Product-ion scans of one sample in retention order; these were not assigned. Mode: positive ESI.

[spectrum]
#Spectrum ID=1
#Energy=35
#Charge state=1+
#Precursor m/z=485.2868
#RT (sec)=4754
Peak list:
467.802|8, 467.084|100, 449.444|31, 448.689|13
444.823|8, 443.814|19, 427.954|8, 427.238|11
425.261|15, 423.321|9, 422.134|11, 411.427|11
387.278|13, 359.244|8, 351.367|26, 347.934|34
342.365|20, 341.311|26, 327.380|8, 302.049|9
227.193|8, 165.031|8

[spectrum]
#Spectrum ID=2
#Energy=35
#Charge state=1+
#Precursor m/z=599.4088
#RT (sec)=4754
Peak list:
581.457|55, 580.555|11, 563.371|9, 543.557|5
525.396|5, 507.390|61, 489.543|6, 441.366|4
427.379|16, 419.353|6, 391.387|32, 373.241|7
365.319|8, 345.295|4, 299.212|8, 287.271|7
247.192|8, 225.159|4, 221.091|100, 209.060|4
207.039|4, 203.134|12

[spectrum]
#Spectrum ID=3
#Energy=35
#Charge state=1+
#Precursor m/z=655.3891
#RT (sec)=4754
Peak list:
647.660|28, 645.066|25, 639.724|100, 638.930|71
625.375|39, 611.230|24, 603.175|24, 597.326|30
591.441|28, 582.397|15, 568.036|17, 565.499|23
563.305|16, 541.222|22, 523.260|20, 520.838|19
510.775|17, 506.143|31, 495.216|16, 492.294|25
454.703|22, 271.139|16

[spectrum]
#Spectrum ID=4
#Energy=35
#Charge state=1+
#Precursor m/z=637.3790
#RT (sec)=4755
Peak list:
622.864|1, 620.344|4, 619.423|5, 476.173|4
475.173|14, 458.351|13, 457.308|64, 440.164|2
439.207|14, 421.392|1, 409.220|4, 397.219|2
385.223|4, 383.182|2, 355.173|2, 341.275|2
331.217|2, 314.312|16, 313.308|100, 239.122|1
201.053|3, 183.058|2

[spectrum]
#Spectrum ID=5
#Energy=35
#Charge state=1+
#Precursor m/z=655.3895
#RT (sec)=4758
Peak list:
638.483|15, 637.583|100, 636.786|70, 636.174|29
627.463|17, 623.284|25, 619.461|34, 618.553|24
609.490|12, 595.631|33, 570.219|24, 563.582|11
557.657|25, 527.670|15, 492.381|12, 483.536|19
453.352|13, 437.443|11, 435.413|13, 383.461|17
380.160|15, 279.149|11

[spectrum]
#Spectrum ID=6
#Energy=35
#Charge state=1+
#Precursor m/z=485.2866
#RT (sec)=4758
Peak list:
467.910|20, 467.118|100, 465.936|9, 459.326|10
455.354|8, 449.300|44, 441.266|9, 439.951|8
439.065|14, 429.258|13, 411.235|11, 397.372|17
395.324|6, 388.964|12, 387.194|7, 351.268|15
347.657|24, 341.100|7, 313.269|10, 267.192|7
238.113|8, 228.036|5

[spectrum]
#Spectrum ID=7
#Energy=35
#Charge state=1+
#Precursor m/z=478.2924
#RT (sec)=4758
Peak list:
460.225|100, 417.141|5, 337.360|94, 263.324|4
245.090|2, 155.094|1

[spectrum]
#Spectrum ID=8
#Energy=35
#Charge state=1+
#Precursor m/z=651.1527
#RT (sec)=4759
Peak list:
633.545|4, 632.506|4, 614.538|2, 607.251|1
565.135|5, 519.159|59, 475.161|4, 433.125|4
403.179|2, 313.239|1, 271.084|100

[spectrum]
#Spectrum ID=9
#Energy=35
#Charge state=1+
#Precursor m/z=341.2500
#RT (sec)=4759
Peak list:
323.234|100, 313.289|1, 305.273|3, 299.204|2
245.181|2, 243.254|2, 231.203|2, 217.107|3
203.108|1, 189.186|2, 187.095|1, 175.073|1
173.133|2, 160.965|2, 157.038|1, 149.125|3
147.056|2, 135.048|4, 120.998|3, 109.148|2

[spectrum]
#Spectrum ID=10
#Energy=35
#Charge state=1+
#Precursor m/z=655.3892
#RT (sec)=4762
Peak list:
641.643|7, 637.505|100, 636.498|45, 623.238|12
619.302|14, 613.429|11, 611.379|12, 608.414|8
605.545|12, 601.328|16, 597.285|13, 595.330|16
591.657|14, 577.461|8, 551.406|12, 537.091|8
469.109|7, 464.213|6, 462.791|10, 432.095|8
369.197|8, 312.827|13

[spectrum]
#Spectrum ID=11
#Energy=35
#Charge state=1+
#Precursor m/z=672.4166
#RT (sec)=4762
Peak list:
663.243|60, 655.304|66, 653.991|100, 650.979|26
636.907|22, 636.255|48, 635.414|53, 629.186|30
626.486|58, 612.677|37, 610.970|87, 587.078|47
585.822|28, 514.450|29, 498.938|32, 494.833|30
484.131|32, 412.400|37, 407.183|27, 387.152|22
327.239|55, 323.196|21

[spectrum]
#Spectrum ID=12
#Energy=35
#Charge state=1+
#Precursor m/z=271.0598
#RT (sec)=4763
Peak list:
256.176|9, 253.202|100, 250.018|4, 242.922|12
230.051|11, 228.973|41, 225.176|20, 215.147|34
213.123|8, 211.079|8, 203.159|13, 197.205|4
172.787|6, 163.150|4, 158.096|8, 154.139|4
152.999|82, 146.110|5, 145.084|13, 143.042|6
120.951|9, 119.000|10

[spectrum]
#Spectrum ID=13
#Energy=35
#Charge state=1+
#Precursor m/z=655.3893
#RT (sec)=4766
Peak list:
637.633|53, 636.632|100, 632.461|7, 625.292|18
624.374|15, 612.059|6, 611.074|23, 608.525|13
599.554|7, 597.509|27, 594.906|11, 586.804|6
581.705|9, 570.617|8, 556.309|6, 523.324|11
515.329|6, 510.973|12, 485.938|6, 441.417|6
411.075|8, 312.818|7

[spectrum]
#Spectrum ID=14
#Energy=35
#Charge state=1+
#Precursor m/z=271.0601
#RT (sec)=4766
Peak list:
253.258|100, 252.189|9, 243.139|17, 242.265|10
229.053|24, 228.147|5, 225.055|18, 215.132|36
209.139|5, 203.187|18, 201.120|5, 187.139|7
157.008|7, 154.864|5, 153.974|8, 153.004|97
145.059|6, 140.909|5, 129.092|5, 121.037|14
118.997|12, 111.062|7

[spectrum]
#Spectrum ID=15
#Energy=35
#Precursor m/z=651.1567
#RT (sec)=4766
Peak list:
633.271|4, 632.402|5, 607.242|2, 589.255|1
565.229|7, 519.225|63, 501.102|1, 475.279|3
433.085|7, 403.202|2, 391.335|1, 373.250|1
299.319|1, 285.072|1, 282.961|1, 271.109|100

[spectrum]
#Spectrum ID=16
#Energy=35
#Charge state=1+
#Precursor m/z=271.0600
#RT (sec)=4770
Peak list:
256.157|8, 253.154|100, 243.196|9, 235.151|7
230.054|17, 229.070|26, 225.139|7, 215.088|19
211.151|4, 203.011|15, 200.972|7, 196.918|7
185.197|4, 173.226|6, 162.991|6, 157.156|5
154.085|8, 153.040|61, 144.981|5, 128.848|5
127.116|4, 119.018|12

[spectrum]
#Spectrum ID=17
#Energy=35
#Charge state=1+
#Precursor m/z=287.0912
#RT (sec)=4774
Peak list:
215.008|2, 203.024|100, 200.968|4

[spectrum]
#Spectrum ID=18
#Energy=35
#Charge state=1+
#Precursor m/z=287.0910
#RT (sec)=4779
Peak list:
215.066|2, 203.026|100, 202.130|7, 201.031|4

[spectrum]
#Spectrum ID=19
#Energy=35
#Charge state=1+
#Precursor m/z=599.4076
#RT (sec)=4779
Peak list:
581.490|72, 563.532|11, 543.541|6, 525.506|10
507.372|75, 453.479|7, 441.472|7, 427.409|29
419.362|18, 413.294|7, 391.343|46, 377.343|7
373.311|7, 365.400|11, 311.348|9, 299.178|11
287.181|7, 247.300|10, 221.156|100, 209.159|6
207.174|7, 203.236|10

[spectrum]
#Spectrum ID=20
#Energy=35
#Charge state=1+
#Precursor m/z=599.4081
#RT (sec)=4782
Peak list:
581.502|52, 563.619|9, 543.415|7, 525.290|5
507.410|59, 441.305|12, 427.405|20, 419.410|14
401.447|5, 391.342|34, 373.357|10, 365.362|6
299.279|15, 281.269|6, 247.171|10, 235.207|6
221.153|100, 211.201|7, 209.133|6, 207.101|5
203.154|9, 181.019|5

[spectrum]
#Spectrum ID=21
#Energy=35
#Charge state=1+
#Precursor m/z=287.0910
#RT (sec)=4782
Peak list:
214.999|2, 203.029|100, 202.216|9, 201.041|4

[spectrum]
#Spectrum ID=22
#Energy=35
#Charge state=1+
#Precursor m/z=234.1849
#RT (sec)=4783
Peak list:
121.965|100, 104.990|38, 95.073|1

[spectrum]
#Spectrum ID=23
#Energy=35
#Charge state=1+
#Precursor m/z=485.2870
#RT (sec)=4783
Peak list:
482.869|6, 467.192|100, 455.499|7, 454.807|5
450.201|4, 449.303|42, 443.989|5, 443.378|4
439.289|11, 427.202|6, 425.139|6, 423.315|4
421.247|7, 411.122|5, 407.091|6, 396.783|4
381.055|6, 371.135|5, 355.203|6, 349.842|6
348.933|6, 251.921|6

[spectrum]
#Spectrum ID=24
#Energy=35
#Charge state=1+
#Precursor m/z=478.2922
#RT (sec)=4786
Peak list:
460.259|100, 417.207|5, 337.308|76, 306.342|1
263.278|6, 245.257|2

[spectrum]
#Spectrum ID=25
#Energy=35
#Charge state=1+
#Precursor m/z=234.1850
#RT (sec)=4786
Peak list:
122.003|100, 104.976|36

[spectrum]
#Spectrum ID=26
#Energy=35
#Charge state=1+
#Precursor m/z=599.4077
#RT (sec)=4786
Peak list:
581.475|48, 563.435|10, 525.380|8, 507.432|41
453.309|6, 441.427|6, 427.370|18, 419.396|14
401.330|6, 391.332|32, 373.249|6, 365.354|8
301.285|6, 299.331|14, 287.258|5, 281.239|5
247.109|10, 221.159|100, 211.082|5, 209.160|5
207.224|6, 203.228|12

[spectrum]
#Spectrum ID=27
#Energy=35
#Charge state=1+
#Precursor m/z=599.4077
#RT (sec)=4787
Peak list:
582.502|23, 581.457|50, 563.506|11, 525.413|6
508.529|14, 507.367|46, 427.396|14, 420.456|6
419.356|16, 392.335|7, 391.281|41, 373.299|6
365.309|7, 299.264|11, 287.252|6, 247.098|13
222.159|11, 221.183|100, 211.204|6, 209.180|7
207.072|6, 203.112|15

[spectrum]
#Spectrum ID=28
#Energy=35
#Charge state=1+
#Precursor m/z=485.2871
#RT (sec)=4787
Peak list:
468.209|11, 467.311|100, 466.550|24, 455.254|7
453.366|13, 450.181|4, 449.487|39, 448.464|11
443.932|6, 439.314|5, 436.318|5, 425.251|9
423.332|5, 411.060|7, 387.123|5, 381.360|5
351.223|5, 335.306|8, 323.211|6, 313.313|11
251.117|4, 209.210|4

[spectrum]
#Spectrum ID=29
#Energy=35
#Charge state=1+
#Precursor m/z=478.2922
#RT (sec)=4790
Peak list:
460.246|100, 417.375|3, 337.314|72, 263.275|4

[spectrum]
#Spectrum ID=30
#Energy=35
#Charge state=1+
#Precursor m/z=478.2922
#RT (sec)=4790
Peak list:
461.251|48, 460.265|100, 435.224|1, 418.225|3
417.124|4, 337.322|79, 263.263|3, 155.023|1

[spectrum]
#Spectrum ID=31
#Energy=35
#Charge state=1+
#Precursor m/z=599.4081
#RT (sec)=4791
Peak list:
582.528|12, 581.426|42, 563.526|11, 543.414|8
508.462|8, 507.360|48, 453.445|6, 441.411|6
427.405|17, 419.375|14, 401.321|9, 392.343|11
391.329|33, 365.369|9, 299.309|15, 287.321|6
247.221|8, 222.112|13, 221.048|100, 211.145|6
209.030|7, 203.066|14

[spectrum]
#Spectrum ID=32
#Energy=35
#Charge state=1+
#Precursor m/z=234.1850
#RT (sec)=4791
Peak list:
217.162|1, 179.035|3, 123.035|100, 121.998|88
105.998|33, 104.975|32, 96.030|1

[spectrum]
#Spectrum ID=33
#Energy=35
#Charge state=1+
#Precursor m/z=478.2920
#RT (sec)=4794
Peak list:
460.233|100, 417.332|4, 337.404|84, 306.363|2
263.292|4, 245.205|1

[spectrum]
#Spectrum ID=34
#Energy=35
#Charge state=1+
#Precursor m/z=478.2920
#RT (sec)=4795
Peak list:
461.338|50, 460.235|100, 435.254|1, 418.173|2
417.133|7, 338.389|31, 337.321|76, 263.297|4

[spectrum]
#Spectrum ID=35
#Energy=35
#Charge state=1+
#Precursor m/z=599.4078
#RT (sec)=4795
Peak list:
582.561|19, 581.473|55, 563.523|14, 508.483|21
507.349|52, 453.458|7, 441.376|9, 427.356|25
419.350|19, 392.371|11, 391.268|36, 373.430|11
365.327|8, 311.227|7, 299.318|15, 287.332|8
247.167|12, 222.106|14, 221.132|100, 211.181|9
203.095|11, 181.070|8

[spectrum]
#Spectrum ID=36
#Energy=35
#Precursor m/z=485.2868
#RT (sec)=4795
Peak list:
476.410|9, 467.559|56, 466.930|100, 461.884|10
453.142|11, 449.350|32, 439.140|12, 424.883|15
410.745|17, 405.007|8, 397.239|10, 389.816|14
383.174|10, 381.331|24, 332.044|13, 320.348|16
313.298|9, 309.247|12, 297.230|19, 279.236|10
265.224|13, 217.215|15

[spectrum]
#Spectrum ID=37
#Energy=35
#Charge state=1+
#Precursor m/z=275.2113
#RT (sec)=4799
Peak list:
266.732|8, 265.851|14, 260.250|4, 257.250|100
247.125|17, 245.729|4, 239.231|12, 234.017|4
233.178|16, 231.200|13, 229.066|24, 217.137|20
215.189|9, 211.215|5, 191.181|7, 187.178|6
159.029|12, 151.026|4, 147.158|11, 145.063|8
135.124|5, 131.137|4

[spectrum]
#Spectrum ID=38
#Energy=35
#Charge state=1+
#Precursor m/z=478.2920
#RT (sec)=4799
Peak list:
470.051|2, 461.280|100, 460.301|62, 451.341|1
443.322|1, 435.509|2, 421.364|2, 419.279|2
418.179|3, 417.286|6, 392.733|1, 361.778|5
338.300|69, 337.331|53, 317.303|1, 307.352|3
269.242|1, 264.230|3, 262.928|2

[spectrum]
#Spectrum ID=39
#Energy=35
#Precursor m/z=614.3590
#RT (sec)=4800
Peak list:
596.501|47, 595.442|100, 583.325|15, 582.566|16
577.649|39, 567.775|13, 539.709|20, 521.453|13
514.792|14, 498.150|14, 497.423|15, 465.334|13
442.877|15, 381.204|13, 378.348|17, 363.043|14
361.094|29, 337.380|14, 326.338|16, 319.174|15
295.112|14, 205.041|22

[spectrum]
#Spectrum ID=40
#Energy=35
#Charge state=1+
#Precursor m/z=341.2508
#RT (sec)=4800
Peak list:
323.259|100, 305.192|3, 299.234|2, 285.250|1
247.243|5, 245.228|2, 231.158|1, 217.121|2
205.115|1, 203.084|2, 189.110|1, 187.119|1
175.094|2, 173.063|1, 161.063|2, 151.051|1
149.084|3, 146.984|2, 143.003|1, 135.013|4
121.027|3, 109.083|2

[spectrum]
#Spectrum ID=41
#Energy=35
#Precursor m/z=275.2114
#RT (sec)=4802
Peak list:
266.837|4, 265.766|10, 258.201|6, 257.115|100
247.228|14, 239.253|6, 233.822|7, 233.094|4
231.097|7, 229.055|12, 223.148|7, 219.035|5
217.034|6, 201.124|9, 199.019|12, 187.043|5
161.139|4, 159.199|8, 149.025|12, 147.051|6
145.191|6, 131.150|6

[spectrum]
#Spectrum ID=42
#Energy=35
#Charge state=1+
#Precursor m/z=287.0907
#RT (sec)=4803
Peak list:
215.091|2, 202.988|100, 202.149|7, 201.001|4

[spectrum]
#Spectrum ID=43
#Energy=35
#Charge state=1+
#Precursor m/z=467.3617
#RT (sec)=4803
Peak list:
449.233|8, 234.258|100

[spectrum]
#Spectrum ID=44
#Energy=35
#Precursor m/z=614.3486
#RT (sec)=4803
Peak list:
605.828|11, 604.806|44, 599.348|11, 597.238|13
596.351|100, 595.427|83, 582.526|22, 578.586|18
577.650|23, 553.442|10, 532.990|10, 515.083|14
483.412|15, 471.215|14, 467.320|22, 448.847|14
441.369|11, 407.352|10, 351.354|23, 339.161|15
328.382|17, 280.728|13

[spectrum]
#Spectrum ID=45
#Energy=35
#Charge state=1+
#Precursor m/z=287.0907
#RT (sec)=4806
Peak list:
215.132|2, 203.012|100, 202.095|6, 200.965|4

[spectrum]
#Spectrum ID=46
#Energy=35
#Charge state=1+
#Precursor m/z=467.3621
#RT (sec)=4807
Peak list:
449.297|9, 421.045|2, 409.489|2, 234.170|100

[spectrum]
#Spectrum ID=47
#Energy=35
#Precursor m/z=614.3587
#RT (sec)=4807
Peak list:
605.457|15, 604.527|14, 597.462|22, 596.396|73
595.531|100, 582.867|22, 577.366|15, 570.532|29
568.432|29, 567.720|20, 557.485|19, 551.680|14
540.299|14, 523.334|14, 425.367|17, 415.333|18
349.253|17, 341.315|21, 311.168|17, 289.038|19
277.104|18, 251.160|14

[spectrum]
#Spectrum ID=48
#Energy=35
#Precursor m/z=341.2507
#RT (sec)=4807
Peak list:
323.232|100, 305.251|3, 299.248|1, 283.062|1
259.191|1, 247.307|5, 245.213|2, 243.054|1
231.063|2, 217.099|2, 203.146|1, 189.131|2
175.084|2, 173.097|1, 161.019|1, 149.158|2
147.014|2, 135.104|4, 121.074|2, 109.063|2

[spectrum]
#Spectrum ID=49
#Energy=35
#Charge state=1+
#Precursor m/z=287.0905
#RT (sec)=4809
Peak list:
215.072|2, 203.004|100, 200.991|5

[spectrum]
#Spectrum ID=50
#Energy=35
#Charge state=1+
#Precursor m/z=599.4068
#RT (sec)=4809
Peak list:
581.487|100, 580.762|17, 563.503|19, 525.514|12
507.421|86, 506.763|9, 441.342|9, 427.415|21
419.300|9, 413.489|11, 391.308|25, 377.331|10
365.362|11, 361.310|8, 355.277|8, 299.226|16
287.251|13, 281.119|11, 247.087|10, 221.153|76
207.111|10, 181.097|10

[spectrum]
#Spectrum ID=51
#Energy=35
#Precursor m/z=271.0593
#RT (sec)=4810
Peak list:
253.207|100, 252.149|7, 243.074|17, 230.039|15
229.043|29, 227.922|5, 225.168|21, 215.110|6
213.076|7, 210.957|5, 202.967|17, 171.158|8
163.062|10, 157.051|12, 153.028|76, 147.152|7
145.110|9, 137.065|5, 120.996|7, 119.043|8
95.010|6, 76.935|5

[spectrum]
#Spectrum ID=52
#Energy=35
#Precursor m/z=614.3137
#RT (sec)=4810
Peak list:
597.380|25, 596.451|100, 595.456|77, 590.881|24
583.552|25, 570.349|40, 569.035|24, 567.290|30
565.303|14, 555.592|13, 553.631|33, 543.737|25
528.836|25, 528.204|16, 527.273|14, 483.418|15
478.166|14, 443.080|19, 425.369|22, 402.103|14
381.135|16, 345.168|18

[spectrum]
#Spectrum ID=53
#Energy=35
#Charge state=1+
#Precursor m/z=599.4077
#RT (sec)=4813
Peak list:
581.472|67, 580.622|15, 563.407|12, 507.294|100
489.407|6, 441.532|9, 427.330|13, 415.503|10
413.496|7, 391.412|23, 373.161|12, 339.208|8
299.233|9, 287.360|8, 281.201|7, 270.851|8
247.240|8, 239.114|6, 235.145|7, 221.102|71
207.207|8, 181.171|7

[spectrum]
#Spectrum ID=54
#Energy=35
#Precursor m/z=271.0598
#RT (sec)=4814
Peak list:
253.074|100, 243.101|20, 235.189|6, 230.089|11
229.048|18, 225.081|19, 215.021|12, 213.014|6
211.084|4, 202.989|10, 197.113|5, 193.214|5
185.098|10, 174.785|6, 153.994|5, 152.922|73
145.053|10, 142.997|6, 129.087|7, 120.984|5
118.975|9, 95.025|7

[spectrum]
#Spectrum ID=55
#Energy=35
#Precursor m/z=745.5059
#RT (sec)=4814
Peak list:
727.151|58, 714.902|13, 709.417|15, 703.825|21
702.607|16, 685.609|12, 681.699|15, 620.545|11
611.447|15, 610.309|14, 599.197|12, 591.156|13
583.621|29, 576.929|13, 573.589|16, 561.437|14
549.241|26, 533.622|40, 521.446|11, 465.487|13
453.424|100, 437.294|24

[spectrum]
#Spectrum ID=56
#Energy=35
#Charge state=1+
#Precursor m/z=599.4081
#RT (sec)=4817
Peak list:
581.467|54, 580.627|12, 563.503|17, 553.369|6
541.264|5, 507.358|100, 441.305|10, 427.424|6
419.369|7, 413.348|8, 411.244|5, 391.462|14
377.310|5, 365.358|8, 364.095|6, 299.347|13
233.142|7, 223.026|6, 221.123|54, 209.207|5
207.033|5, 203.137|9

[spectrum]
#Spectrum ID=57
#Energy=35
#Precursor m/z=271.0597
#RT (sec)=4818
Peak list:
253.194|97, 243.040|24, 241.936|4, 235.167|5
229.968|17, 229.119|40, 225.172|21, 215.122|12
211.047|12, 203.034|19, 201.244|7, 193.124|7
187.091|5, 185.201|4, 154.180|4, 152.987|100
149.107|5, 144.926|15, 143.040|8, 120.992|6
118.962|11, 90.998|5

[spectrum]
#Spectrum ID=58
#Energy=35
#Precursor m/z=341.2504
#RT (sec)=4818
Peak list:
323.255|100, 313.277|1, 305.255|2, 299.264|2
247.228|5, 245.220|1, 243.119|1, 231.191|2
217.197|2, 203.072|1, 189.157|1, 173.109|1
163.142|1, 161.084|2, 149.089|2, 146.949|2
135.105|3, 121.098|4, 109.063|2, 106.989|1

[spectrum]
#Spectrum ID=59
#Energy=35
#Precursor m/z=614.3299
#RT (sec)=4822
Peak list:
604.831|13, 596.500|76, 595.344|100, 571.674|20
569.774|34, 567.923|17, 553.522|28, 539.673|16
533.464|12, 522.172|14, 521.455|23, 511.563|16
504.484|16, 495.607|21, 441.010|12, 414.731|16
405.419|20, 400.123|17, 395.435|17, 394.398|13
375.321|17, 367.351|13

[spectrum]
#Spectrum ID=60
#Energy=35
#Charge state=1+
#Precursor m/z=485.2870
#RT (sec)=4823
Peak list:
476.350|17, 467.269|100, 466.429|63, 462.655|13
458.386|10, 457.354|14, 449.210|18, 444.077|13
441.369|11, 439.234|33, 425.257|20, 411.127|12
397.088|18, 394.335|12, 393.390|10, 387.313|13
369.044|18, 363.143|12, 352.795|22, 293.086|12
291.130|11, 285.147|12

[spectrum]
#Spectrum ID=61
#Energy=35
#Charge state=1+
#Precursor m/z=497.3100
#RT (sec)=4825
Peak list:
479.485|41, 478.802|9, 461.365|37, 443.300|40
425.198|10, 405.344|10, 387.354|7, 369.354|22
351.234|11, 335.266|100, 333.267|9, 327.291|9
323.383|7, 315.282|10, 305.330|7, 261.266|19
259.213|7, 243.303|10, 201.173|6, 183.134|9
173.195|7, 160.996|7

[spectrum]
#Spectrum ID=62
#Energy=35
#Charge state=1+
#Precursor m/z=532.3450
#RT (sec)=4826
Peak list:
523.456|7, 522.742|7, 515.477|15, 514.339|77
500.866|6, 497.402|100, 486.760|10, 479.324|9
474.203|7, 457.140|6, 448.124|9, 402.222|8
397.319|6, 383.353|7, 377.346|6, 360.394|9
353.324|40, 335.253|9, 329.733|6, 321.287|10
265.241|8, 242.837|6

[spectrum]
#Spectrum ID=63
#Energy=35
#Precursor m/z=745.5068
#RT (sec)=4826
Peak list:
727.484|100, 709.071|27, 704.163|31, 701.620|20
645.299|14, 615.102|23, 607.584|25, 565.677|18
559.561|15, 553.597|13, 549.358|37, 521.414|19
515.375|20, 505.124|14, 501.410|12, 473.013|17
465.478|81, 453.136|43, 433.409|17, 415.268|13
365.067|14, 303.201|33

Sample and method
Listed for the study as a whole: Petroselinum crispum, blank sample
Mass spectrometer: LTQ-FT (Thermo Fisher Scientific)
Sample: tissue: shoot; organism: Petroselinum crispum; cultivar: Paramount
Dataset: LC-MS analysis of parsley
